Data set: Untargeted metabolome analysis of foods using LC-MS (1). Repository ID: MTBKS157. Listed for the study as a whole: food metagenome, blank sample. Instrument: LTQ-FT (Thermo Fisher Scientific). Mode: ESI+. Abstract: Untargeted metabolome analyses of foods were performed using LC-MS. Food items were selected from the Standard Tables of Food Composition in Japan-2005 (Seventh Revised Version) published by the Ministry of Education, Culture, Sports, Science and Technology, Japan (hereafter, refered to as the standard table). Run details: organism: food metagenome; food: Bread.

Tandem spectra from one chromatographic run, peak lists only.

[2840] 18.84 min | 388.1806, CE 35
144.874 60
162.894 454
208.116 132
208.849 999
324.967 323
352.227 30
370.210 308
370.965 219
379.243 32

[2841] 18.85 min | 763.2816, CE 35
393.326 999
498.353 66
520.323 40
554.827 113
556.325 64
601.122 45
607.106 85
631.262 113
633.317 38
634.216 37
667.498 66
745.700 46

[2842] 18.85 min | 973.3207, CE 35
325.936 90
486.246 333
487.088 72
648.485 999
649.443 320
707.660 148
898.324 211
937.729 113

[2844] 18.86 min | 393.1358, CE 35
185.029 68
231.194 705
347.150 999
381.302 32

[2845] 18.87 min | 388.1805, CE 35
162.996 540
208.032 67
208.785 999
324.853 441
370.240 389
370.967 225
379.094 49

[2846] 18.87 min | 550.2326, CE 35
163.023 70
209.056 58
288.774 59
292.352 48
316.205 47
324.883 566
371.104 206
373.096 58
389.045 89
423.796 42
451.136 58
460.187 39
486.078 64
486.718 285
496.423 38
513.115 48
515.346 57
530.118 44
531.432 150
532.222 354
532.927 999

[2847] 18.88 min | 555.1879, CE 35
231.201 30
347.124 575
393.264 999
394.238 46
509.367 187
521.540 33
536.685 39

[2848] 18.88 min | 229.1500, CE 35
69.927 64
123.972 56
142.063 999
169.930 174
211.064 31

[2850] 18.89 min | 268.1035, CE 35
135.913 999

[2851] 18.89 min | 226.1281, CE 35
162.936 387
180.006 49
208.194 162
208.852 999

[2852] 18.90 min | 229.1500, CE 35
69.915 60
124.013 82
142.030 999
169.943 145

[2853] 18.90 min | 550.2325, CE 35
163.169 62
266.030 51
324.892 276
342.030 47
370.809 423
388.177 62
445.699 54
457.939 113
486.784 179
487.920 79
495.385 49
503.881 36
513.865 32
517.480 41
531.329 56
532.629 999
533.629 91
535.383 71

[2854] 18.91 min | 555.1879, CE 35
231.189 49
347.228 397
393.237 999
394.205 174
509.150 99

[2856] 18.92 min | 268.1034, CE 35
135.959 999

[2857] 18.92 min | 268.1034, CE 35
135.990 675
136.987 999

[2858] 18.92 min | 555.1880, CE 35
231.090 32
347.167 573
393.198 999
394.109 89
509.221 159

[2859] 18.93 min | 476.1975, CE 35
196.015 31
268.182 999
314.126 130
327.925 34
331.003 67
356.068 45
377.891 79
398.974 86
432.251 61
440.089 180
458.318 173
460.335 193
462.222 188
462.890 138
467.460 59

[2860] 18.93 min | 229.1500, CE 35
69.961 53
124.015 88
142.015 999
169.906 188

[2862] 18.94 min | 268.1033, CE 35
135.930 999

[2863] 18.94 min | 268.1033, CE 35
135.986 846
136.970 999

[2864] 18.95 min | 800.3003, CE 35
326.001 570
494.076 999

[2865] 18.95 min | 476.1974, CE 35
268.186 999
278.142 31
314.125 39
372.160 57
398.952 40
399.962 41
418.998 69
429.911 130
444.174 104
458.267 346
462.802 67
466.887 107
467.918 75

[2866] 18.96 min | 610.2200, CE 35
365.281 112
391.350 147
407.502 125
409.242 142
431.326 348
449.832 83
464.940 148
476.194 539
477.154 999
478.660 266
503.218 261
526.053 77
526.923 102
544.013 393
551.346 487
560.787 340
566.580 93
574.069 232
578.432 119
592.103 247
592.738 120
593.434 275

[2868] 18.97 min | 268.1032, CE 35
135.995 817
137.020 999

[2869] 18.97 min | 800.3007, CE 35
458.023 330
746.141 999
746.808 680

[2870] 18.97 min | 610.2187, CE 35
268.144 563
313.964 112
316.335 78
343.127 145
393.141 72
407.222 531
431.187 283
448.003 227
471.405 156
474.195 101
477.254 999
478.213 181
529.276 426
534.506 289
555.837 816
591.174 221
592.495 112

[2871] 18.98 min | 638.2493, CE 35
268.141 999
311.293 74
323.348 54
340.390 105
409.774 106
456.979 152
475.836 35
491.507 117
512.479 36
532.081 140
537.137 159
573.637 133
620.540 211
626.875 245

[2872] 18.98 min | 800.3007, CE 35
600.960 175
610.812 496
620.892 662
638.701 131
735.933 999
762.892 434
783.044 210

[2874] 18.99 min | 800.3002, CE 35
638.153 999

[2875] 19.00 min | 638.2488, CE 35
267.878 738
463.825 62
484.169 110
529.624 387
549.940 48
566.073 999

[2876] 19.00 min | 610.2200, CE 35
254.094 73
268.175 999
365.142 113
391.121 170
431.089 669
446.794 170
447.409 117
449.474 77
476.213 417
477.252 827
478.318 387
521.820 84
556.022 147
562.381 80
571.393 83
573.302 119
574.405 111
591.623 156
592.443 357
593.769 224
597.503 107
600.610 84

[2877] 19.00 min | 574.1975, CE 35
204.846 99
268.246 999
343.325 96
365.050 217
366.278 71
376.314 97
391.332 61
412.397 82
422.154 284
448.473 106
454.335 126
456.144 96
481.995 107
483.266 280
484.056 101
491.472 143
510.146 143
544.081 296
551.255 57
555.388 98
556.123 75
563.095 155

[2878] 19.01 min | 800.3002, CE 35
340.349 250
406.881 152
435.271 220
559.498 290
572.040 568
637.562 440
670.670 472
676.260 672
705.501 999
739.433 366
743.361 715
755.226 404

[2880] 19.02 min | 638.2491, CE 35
268.217 999
429.213 57
463.367 36
522.727 87
551.399 215
584.130 38
593.615 68

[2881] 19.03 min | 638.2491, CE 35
268.178 160
326.058 216
359.304 157
372.153 152
431.235 64
458.815 120
521.405 64
540.411 128
557.635 195
569.979 599
570.626 476
575.813 999
585.511 661
588.427 356
593.631 547
630.500 323

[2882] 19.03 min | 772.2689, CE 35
271.215 103
402.058 144
473.536 150
516.190 183
536.024 249
569.633 286
581.934 245
592.362 182
593.410 999
610.279 122
611.212 954
639.245 123
643.048 313
665.385 736
684.740 390
688.237 343
701.371 286
710.629 153
712.979 113
754.193 278
755.097 95
755.717 103

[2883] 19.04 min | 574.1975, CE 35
262.825 174
268.115 999
360.282 237
411.299 250
413.318 139
416.654 47
454.298 99
463.246 63
482.940 146
484.171 98
498.555 208
534.090 776
537.440 207
555.299 152
562.813 351

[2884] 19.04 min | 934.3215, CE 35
252.123 120
415.941 124
436.883 140
439.756 226
551.354 345
593.342 556
611.331 349
652.198 354
653.399 188
755.316 248
773.316 149
786.364 486
816.045 154
869.606 999
916.687 77
926.175 321

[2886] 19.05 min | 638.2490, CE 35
268.188 282
315.247 169
351.140 194
366.242 72
431.326 67
459.415 326
506.996 194
522.980 456
541.070 145
545.415 121
554.639 207
582.760 239
594.468 384
603.419 999
618.766 91
620.318 434
621.263 948
623.160 84
626.622 398

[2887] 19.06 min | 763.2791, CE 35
393.194 999

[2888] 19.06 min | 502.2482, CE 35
162.942 284
316.991 197
322.069 99
324.931 418
339.941 131
351.911 101
353.267 256
357.853 99
398.083 999
431.713 225
436.105 141
446.457 124
448.260 475
465.183 152
475.303 127
476.954 104
481.466 483
483.452 411
484.346 395
488.860 109
493.528 149
497.067 155

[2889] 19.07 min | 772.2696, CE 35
402.162 391
470.912 182
473.013 448
526.080 328
580.349 196
593.383 690
599.598 137
616.047 158
713.413 523
717.599 986
735.434 143
753.417 999

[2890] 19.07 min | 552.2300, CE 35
164.979 155
181.973 999
389.923 37

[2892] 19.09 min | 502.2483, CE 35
208.814 207
230.984 43
294.177 137
322.080 51
324.808 187
383.910 183
386.191 39
398.174 999
412.036 207
425.750 91
438.151 56
452.394 72
456.126 59
466.072 43
474.931 42
479.011 58
482.391 60
484.219 393
489.465 171
490.944 320
493.004 247
494.660 115

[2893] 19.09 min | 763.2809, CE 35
393.320 999

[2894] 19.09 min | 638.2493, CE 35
268.222 500
363.975 241
443.312 768
562.474 999
592.896 398

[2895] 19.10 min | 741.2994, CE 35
475.499 573
570.042 458
579.292 458
641.312 452
683.716 743
705.088 999
722.923 298

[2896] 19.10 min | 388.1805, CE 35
208.868 401
325.019 905
370.093 134
370.827 999

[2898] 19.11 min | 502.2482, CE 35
163.206 175
289.170 165
324.390 39
325.135 218
325.877 64
371.166 40
375.710 183
393.292 32
397.086 161
398.177 999
410.982 165
412.164 93
442.450 53
446.166 65
455.974 116
484.456 173
485.569 120
491.859 88

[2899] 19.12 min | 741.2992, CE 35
236.993 69
271.095 61
371.190 364
398.469 61
560.926 80
607.016 147
608.229 118
625.540 66
634.997 117
680.243 71
682.738 999
698.377 70

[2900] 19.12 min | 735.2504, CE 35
365.300 587
393.306 999
511.834 75
537.206 54

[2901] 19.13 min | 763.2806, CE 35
354.103 73
393.312 973
394.305 999
452.380 31
502.470 101
579.338 44
616.000 47
658.486 57
659.891 93
675.084 39
703.848 51
705.708 108
728.315 67

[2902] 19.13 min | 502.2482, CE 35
209.167 109
323.350 122
398.653 999
428.294 110
449.219 356
468.289 220
485.208 425
494.066 393

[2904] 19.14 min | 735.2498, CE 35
365.163 432
393.271 999
441.812 53
591.215 49
696.964 33

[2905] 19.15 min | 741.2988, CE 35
308.833 103
473.146 131
502.734 55
527.440 353
561.199 257
569.977 486
580.428 146
585.232 139
632.803 353
697.116 61
704.897 319
711.256 999

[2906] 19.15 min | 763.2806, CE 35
211.812 83
289.762 32
324.668 132
325.278 143
337.301 104
393.213 827
394.170 999
453.289 49
579.263 71
607.169 40
647.805 144
690.200 125
704.386 94
705.955 92
733.120 104
745.582 152

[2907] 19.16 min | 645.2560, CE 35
275.246 999
303.256 114
321.309 38
354.033 269
365.203 241
392.071 191
460.190 94
511.392 112
527.183 70
547.107 62
553.330 158
561.145 102
571.037 160
581.560 298
606.748 187
627.370 262

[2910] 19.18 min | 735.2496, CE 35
273.817 42
365.355 335
393.297 999
575.125 43
617.399 110
636.610 44
675.732 70
717.212 44
727.204 140

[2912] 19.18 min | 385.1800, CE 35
115.971 375
134.059 193
174.815 75
187.023 80
276.821 337
294.950 999
319.027 164
324.964 953
325.704 162
336.998 121
338.760 86
348.937 862
362.699 508
367.036 933
369.449 48
370.262 253

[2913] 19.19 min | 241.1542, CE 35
83.956 111
127.987 245
143.975 139
168.041 60
196.131 999
223.060 45

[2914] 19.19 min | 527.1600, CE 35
275.152 107
347.202 363
365.169 999
437.292 30
467.315 236
509.187 76

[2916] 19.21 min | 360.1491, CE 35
162.973 47
288.887 33
325.025 999
342.179 84
342.929 70

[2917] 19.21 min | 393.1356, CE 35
184.933 34
231.119 932
305.263 31
347.224 999
362.903 33
384.379 66
385.051 52
